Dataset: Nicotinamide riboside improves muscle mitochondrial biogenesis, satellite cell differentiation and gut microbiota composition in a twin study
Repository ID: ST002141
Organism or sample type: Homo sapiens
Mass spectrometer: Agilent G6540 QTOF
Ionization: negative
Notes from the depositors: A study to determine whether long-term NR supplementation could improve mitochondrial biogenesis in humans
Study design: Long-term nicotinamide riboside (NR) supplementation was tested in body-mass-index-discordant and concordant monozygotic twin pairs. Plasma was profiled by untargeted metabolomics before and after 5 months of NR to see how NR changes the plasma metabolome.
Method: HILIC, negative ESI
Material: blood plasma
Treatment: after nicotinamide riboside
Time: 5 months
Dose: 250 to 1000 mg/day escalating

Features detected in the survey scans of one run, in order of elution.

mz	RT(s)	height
579.000	714	1.2e3
259.001	714	1.2e3
428.994	714	1.1e3
806.997	714	9.4e2
436.994	714	1.2e3
745.001	714	1.1e3
903.007	714	8.8e2
364.998	714	8.7e2
830.995	714	8.1e2
483.000	715	1.1e3
632.996	715	1.0e3
707.008	715	8.9e2
937.007	715	8.7e2
765.001	716	1.1e3
875.004	716	1.0e3
781.004	716	9.4e2
242.991	716	9.2e2
282.995	716	8.8e2
983.005	716	8.6e2
291.003	716	8.0e2
713.001	716	1.2e3
662.999	716	9.8e2
905.007	716	9.7e2
260.997	716	8.7e2
278.992	716	8.1e2
558.993	717	9.1e2
839.006	717	8.8e2
223.000	717	8.7e2
929.005	717	1.1e3
565.002	718	1.2e3
494.995	718	1.0e3
853.009	718	9.4e2
855.008	718	8.9e2
777.000	718	8.9e2
909.009	718	8.3e2
743.010	719	1.2e3
689.003	719	1.2e3
595.003	719	1.1e3
428.999	719	1.1e3
288.993	719	1.1e3
674.999	719	9.4e2
753.003	719	9.0e2
881.000	719	8.4e2
266.989	719	8.4e2
975.010	719	8.2e2
834.999	719	8.1e2
320.999	719	1.1e3
789.000	719	1.1e3
715.003	719	1.1e3
404.996	719	1.0e3
330.996	719	8.8e2
755.003	720	1.1e3
444.991	720	9.7e2
857.012	720	9.3e2
979.005	720	9.1e2
334.994	721	1.1e3
767.001	721	1.1e3
737.000	721	1.0e3
721.001	721	1.2e3
352.991	721	1.1e3
657.008	721	1.0e3
462.994	721	9.9e2
949.009	721	8.4e2
959.011	721	8.3e2
518.991	722	1.1e3
496.994	722	1.1e3
280.990	722	1.1e3
493.000	722	1.1e3
733.004	722	1.0e3
681.002	722	1.0e3
722.992	722	8.2e2
366.990	722	1.2e3
585.002	722	1.2e3
679.007	722	1.1e3
476.999	722	1.1e3
771.002	722	1.0e3
813.008	722	1.0e3
681.010	722	9.9e2
692.999	722	9.8e2
805.008	722	8.9e2
362.997	722	8.8e2
891.004	722	8.7e2
176.998	722	8.5e2
985.004	722	8.1e2
661.002	723	1.1e3
769.004	723	1.1e3
342.996	723	1.0e3
1031.013	723	8.2e2
556.999	724	1.1e3
437.000	724	1.1e3
645.004	724	1.1e3
740.999	724	1.0e3
839.007	724	8.9e2
716.996	724	1.0e3
694.993	724	9.5e2
961.009	724	9.3e2
224.996	724	9.0e2
246.999	724	8.9e2
821.000	724	8.6e2
338.989	725	1.2e3
